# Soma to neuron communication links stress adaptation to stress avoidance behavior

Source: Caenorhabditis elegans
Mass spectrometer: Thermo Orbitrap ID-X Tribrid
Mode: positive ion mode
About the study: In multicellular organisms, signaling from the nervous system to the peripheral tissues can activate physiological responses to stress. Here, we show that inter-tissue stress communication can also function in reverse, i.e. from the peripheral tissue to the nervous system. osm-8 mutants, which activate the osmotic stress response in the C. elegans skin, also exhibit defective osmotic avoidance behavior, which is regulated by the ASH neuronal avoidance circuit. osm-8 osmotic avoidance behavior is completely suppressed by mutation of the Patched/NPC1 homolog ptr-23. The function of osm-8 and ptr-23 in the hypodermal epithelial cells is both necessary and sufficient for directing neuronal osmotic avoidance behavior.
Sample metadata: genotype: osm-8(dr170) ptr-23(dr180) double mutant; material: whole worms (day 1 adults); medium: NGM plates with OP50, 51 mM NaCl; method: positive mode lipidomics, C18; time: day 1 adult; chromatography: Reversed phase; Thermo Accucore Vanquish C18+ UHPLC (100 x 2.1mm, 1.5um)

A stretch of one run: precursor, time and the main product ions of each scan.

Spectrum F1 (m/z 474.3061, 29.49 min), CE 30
202.0943   35 | 169.0850   41 | 152.9695   39 | 88.1120   100 | 87.0673   39

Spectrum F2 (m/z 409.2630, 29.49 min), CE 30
339.5463   87 | 185.1329   93 | 139.5093   100 | 90.5175   89 | 68.8308   99 | 66.5267   89

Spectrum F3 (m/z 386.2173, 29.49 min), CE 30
177.5650   27 | 167.4866   26 | 119.2807   29 | 88.1120   100 | 62.3569   27 | 59.7009   28

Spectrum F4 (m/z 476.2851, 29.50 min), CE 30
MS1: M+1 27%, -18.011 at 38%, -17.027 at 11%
192.2263   94 | 125.0784   92 | 123.0800   98 | 99.0428   82 | 88.1122   100 | 74.0964   87

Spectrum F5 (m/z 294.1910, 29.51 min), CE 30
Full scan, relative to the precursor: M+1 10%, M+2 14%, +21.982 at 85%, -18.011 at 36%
220.0874   100 | 178.7782   99 | 115.1887   87 | 111.5747   90 | 111.3547   87 | 62.2720   98

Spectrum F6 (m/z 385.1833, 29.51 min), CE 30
123.0410   67 | 118.0516   68 | 109.0648   75 | 100.1199   69 | 97.0646   100

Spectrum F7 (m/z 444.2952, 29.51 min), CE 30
274.8923   40 | 193.6355   39 | 110.8328   38 | 88.1120   100 | 75.8716   32 | 73.8068   38 | 69.9585   38

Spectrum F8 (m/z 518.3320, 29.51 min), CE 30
466.8781   69 | 390.5075   73 | 336.4953   66 | 207.7236   62 | 88.1118   100 | 87.8104   68

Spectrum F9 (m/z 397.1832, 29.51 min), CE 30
377.1015   84 | 159.2967   72 | 151.5651   77 | 109.1016   98 | 61.2151   81 | 52.9192   100 | 51.7538   76 | 50.1393   76

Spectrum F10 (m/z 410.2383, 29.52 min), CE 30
336.1550   66 | 97.0641   100

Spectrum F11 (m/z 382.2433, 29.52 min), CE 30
337.2181   96 | 298.0912   100 | 164.0419   88 | 84.0935   87 | 50.0321   78

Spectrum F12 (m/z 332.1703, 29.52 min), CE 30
169.0860   100 | 134.8978   37 | 110.9413   42 | 97.0650   44

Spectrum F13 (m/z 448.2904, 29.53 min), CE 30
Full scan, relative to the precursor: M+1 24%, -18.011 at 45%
123.0802   19 | 120.6327   16 | 88.1120   100 | 70.0589   14 | 56.8299   17

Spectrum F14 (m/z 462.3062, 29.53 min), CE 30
237.8680   42 | 141.0895   38 | 115.0756   47 | 100.9009   36 | 99.0439   46 | 88.1122   100 | 59.0605   63

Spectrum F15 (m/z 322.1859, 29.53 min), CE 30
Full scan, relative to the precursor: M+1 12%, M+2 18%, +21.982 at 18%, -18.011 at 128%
161.6785   86 | 74.7965   100

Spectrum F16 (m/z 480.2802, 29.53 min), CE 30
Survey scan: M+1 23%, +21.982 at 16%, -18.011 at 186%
173.1523   94 | 166.8747   84 | 157.9924   97 | 121.5386   100 | 57.4226   88

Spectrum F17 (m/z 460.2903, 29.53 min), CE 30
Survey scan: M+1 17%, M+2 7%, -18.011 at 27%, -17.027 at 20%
455.7377   89 | 385.9375   69 | 248.0435   70 | 242.1751   59 | 119.0853   80 | 88.1119   100

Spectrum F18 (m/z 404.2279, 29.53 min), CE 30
398.4070   36 | 113.0593   37 | 101.0595   39 | 99.0438   37 | 88.1120   100 | 74.0961   37

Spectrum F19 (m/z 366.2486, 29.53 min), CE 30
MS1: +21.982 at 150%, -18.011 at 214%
331.0150   97 | 232.7943   91 | 210.6586   100 | 151.3392   98 | 84.5349   87 | 63.1856   84

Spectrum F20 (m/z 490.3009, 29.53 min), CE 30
470.6994   34 | 162.8918   33 | 123.0796   39 | 88.1123   100 | 63.9534   33 | 59.0604   77

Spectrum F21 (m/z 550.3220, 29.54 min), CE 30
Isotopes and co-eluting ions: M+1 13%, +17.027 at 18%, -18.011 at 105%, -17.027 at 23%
489.7419   75 | 158.1329   71 | 143.4012   67 | 102.4993   80 | 88.1121   100 | 78.6492   64 | 73.7529   65 | 63.3668   67

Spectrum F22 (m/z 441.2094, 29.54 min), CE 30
175.9212   100 | 70.8667   94 | 63.9025   92 | 51.2745   80

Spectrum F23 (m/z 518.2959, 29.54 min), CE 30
330.1992   52 | 259.2717   45 | 174.8106   51 | 169.8713   48 | 97.0646   65 | 88.1122   100

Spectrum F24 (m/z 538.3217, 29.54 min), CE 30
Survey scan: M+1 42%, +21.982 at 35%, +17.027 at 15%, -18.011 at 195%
241.5468   92 | 139.5334   85 | 138.5145   95 | 120.1230   100

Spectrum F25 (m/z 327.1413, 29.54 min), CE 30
293.8236   91 | 104.0630   83 | 87.0022   91 | 86.9953   100

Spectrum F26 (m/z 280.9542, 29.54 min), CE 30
215.8945   20 | 110.0255   21 | 104.9922   100

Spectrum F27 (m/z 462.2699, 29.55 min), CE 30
309.8311   33 | 115.0754   37 | 102.1279   46 | 97.0645   36 | 88.1119   100 | 74.0965   36

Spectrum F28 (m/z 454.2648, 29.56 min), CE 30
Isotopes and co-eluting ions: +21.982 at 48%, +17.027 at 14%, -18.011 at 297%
374.7635   86 | 308.6344   81 | 265.8636   100 | 184.1434   85 | 127.5109   86 | 116.4910   82 | 84.3840   84 | 68.1213   86

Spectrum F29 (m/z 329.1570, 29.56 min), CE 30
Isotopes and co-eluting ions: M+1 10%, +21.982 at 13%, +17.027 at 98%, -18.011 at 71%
327.4983   100 | 323.9304   96 | 183.2392   96 | 159.0408   91 | 147.5691   91 | 140.0118   88 | 62.6018   99 | 53.8801   87 | 52.8673   88

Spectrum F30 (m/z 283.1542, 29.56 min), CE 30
283.1507   73 | 196.6792   48 | 109.4550   49 | 104.9918   100 | 68.3935   48

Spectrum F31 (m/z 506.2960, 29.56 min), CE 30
180.9899   33 | 177.2112   30 | 167.0640   33 | 113.0597   35 | 99.0437   52 | 97.0644   57 | 88.1121   100 | 77.9456   32 | 59.0602   42

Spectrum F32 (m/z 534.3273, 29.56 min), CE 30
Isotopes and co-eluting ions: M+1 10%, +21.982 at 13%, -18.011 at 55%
207.8235   100 | 152.4090   86

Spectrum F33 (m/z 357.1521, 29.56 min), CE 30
325.2832   100 | 189.2152   94 | 114.9931   94

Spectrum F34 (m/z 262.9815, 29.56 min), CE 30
207.0700   19 | 202.9860   23 | 132.1382   47 | 108.0703   20 | 104.9919   100 | 57.0667   22 | 53.0282   19

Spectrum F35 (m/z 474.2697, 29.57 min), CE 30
313.5752   39 | 312.5359   38 | 160.1093   39 | 88.1120   100 | 80.4981   37

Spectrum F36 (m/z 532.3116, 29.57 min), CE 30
383.8321   83 | 297.1281   80 | 295.2950   100 | 230.9424   79 | 187.2422   86 | 141.9260   91 | 88.1118   80

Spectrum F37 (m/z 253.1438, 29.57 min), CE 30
123.0803   100 | 67.8064   76 | 57.9277   86 | 57.1195   69

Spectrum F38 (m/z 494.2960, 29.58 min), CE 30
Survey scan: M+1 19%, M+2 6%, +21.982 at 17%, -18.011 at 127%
382.8512   83 | 142.5334   87 | 141.0927   97 | 81.1349   84 | 70.9230   100 | 63.4573   87

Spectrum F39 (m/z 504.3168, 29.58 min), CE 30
404.1827   34 | 403.7946   30 | 271.8329   31 | 250.1927   35 | 102.1278   35 | 88.1120   100 | 59.0604   38

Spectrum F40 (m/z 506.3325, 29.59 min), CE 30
179.0367   38 | 99.0441   37 | 88.1120   100 | 75.9422   38 | 59.0605   45

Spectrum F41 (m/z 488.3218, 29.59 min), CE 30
219.2112   41 | 123.0799   50 | 111.8446   44 | 102.1280   53 | 97.0648   45 | 88.1121   100 | 59.0602   61

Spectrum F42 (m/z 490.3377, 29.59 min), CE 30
123.0807   27 | 113.0601   33 | 99.0443   32 | 88.1121   100 | 59.0606   34

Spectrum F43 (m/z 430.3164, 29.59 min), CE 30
310.0385   36 | 295.7773   39 | 114.8587   34 | 88.1120   100

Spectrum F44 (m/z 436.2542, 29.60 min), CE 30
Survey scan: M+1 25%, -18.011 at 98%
417.0531   52 | 202.2425   48 | 154.0951   53 | 99.0442   100 | 81.0697   54 | 52.9763   46

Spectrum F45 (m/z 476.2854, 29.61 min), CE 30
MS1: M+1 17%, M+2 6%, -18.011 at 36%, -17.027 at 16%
95.0848   61 | 88.1121   100 | 59.0603   75 | 57.9153   54

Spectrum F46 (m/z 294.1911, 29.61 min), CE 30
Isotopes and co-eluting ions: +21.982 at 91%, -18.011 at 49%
180.9253   98 | 150.9182   82 | 105.6085   100 | 88.5270   76 | 74.5838   82 | 71.4237   74 | 65.7421   80 | 64.3122   74

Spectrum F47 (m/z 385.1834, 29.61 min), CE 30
359.8176   43 | 348.9393   41 | 254.2648   48 | 153.0248   34 | 123.0417   100 | 88.1117   38 | 66.0068   39 | 60.9154   38

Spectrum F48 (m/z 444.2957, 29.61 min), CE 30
407.8626   68 | 229.1522   78 | 169.0851   70 | 102.1281   100 | 88.1115   99 | 74.0963   69 | 59.0605   90

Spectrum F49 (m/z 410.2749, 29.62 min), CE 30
407.1502   71 | 183.3713   65 | 123.0802   100 | 58.5065   66

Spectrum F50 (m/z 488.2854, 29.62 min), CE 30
431.9031   48 | 414.0922   41 | 376.7448   50 | 154.9767   48 | 88.1121   100

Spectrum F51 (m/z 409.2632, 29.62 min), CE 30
338.4146   90 | 221.2317   85 | 207.5860   83 | 145.5225   86 | 66.6576   75 | 54.2707   100
